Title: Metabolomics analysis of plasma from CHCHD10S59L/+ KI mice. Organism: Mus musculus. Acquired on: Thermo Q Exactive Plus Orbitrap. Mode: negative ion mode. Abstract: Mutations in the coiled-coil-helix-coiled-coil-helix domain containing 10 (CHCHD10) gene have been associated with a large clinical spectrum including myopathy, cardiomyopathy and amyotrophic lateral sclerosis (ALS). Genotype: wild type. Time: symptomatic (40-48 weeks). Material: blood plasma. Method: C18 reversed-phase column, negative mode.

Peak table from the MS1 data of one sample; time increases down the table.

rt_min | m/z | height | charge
12.80 | 437.292 | 4.9e5 | 1
12.80 | 459.274 | 3.5e5 | 1
12.80 | 311.202 | 1.9e5 | -
12.80 | 513.248 | 1.7e5 | 1
12.81 | 445.260 | 6.8e5 | 1
12.82 | 512.300 | 1.0e6 | 1
12.82 | 385.260 | 7.0e5 | 1
12.82 | 281.143 | 4.2e5 | -
12.82 | 407.242 | 1.8e5 | -
12.83 | 580.288 | 1.9e5 | 1
12.84 | 304.915 | 5.2e5 | -
12.84 | 718.857 | 1.9e5 | -
12.84 | 117.918 | 1.0e6 | -
12.85 | 417.229 | 1.6e5 | -
12.86 | 514.894 | 7.8e5 | -
12.86 | 431.244 | 3.9e5 | 1
12.86 | 440.890 | 3.5e5 | -
12.87 | 538.316 | 8.8e5 | 1
12.87 | 455.317 | 3.5e5 | 1
12.87 | 477.250 | 2.4e5 | -
12.87 | 399.218 | 2.0e5 | -
12.87 | 311.935 | 1.6e5 | -
12.87 | 380.109 | 2.6e5 | 1
12.87 | 299.920 | 1.8e5 | -
12.88 | 397.113 | 1.7e5 | 1
12.88 | 365.231 | 5.5e5 | 1
12.88 | 561.271 | 5.0e5 | 1
12.88 | 433.219 | 2.4e5 | -
12.88 | 113.988 | 6.1e5 | -
12.89 | 363.216 | 6.4e5 | 1
12.89 | 185.118 | 4.1e5 | -
12.89 | 314.234 | 2.1e5 | -
12.90 | 299.096 | 3.9e5 | 1
12.90 | 431.203 | 2.8e5 | 1
12.90 | 533.091 | 1.7e5 | -
12.90 | 285.244 | 6.5e5 | 1
12.91 | 283.228 | 3.5e5 | 1
12.92 | 387.216 | 3.4e5 | -
12.92 | 100.925 | 3.3e5 | -
12.92 | 595.290 | 1.6e5 | 1
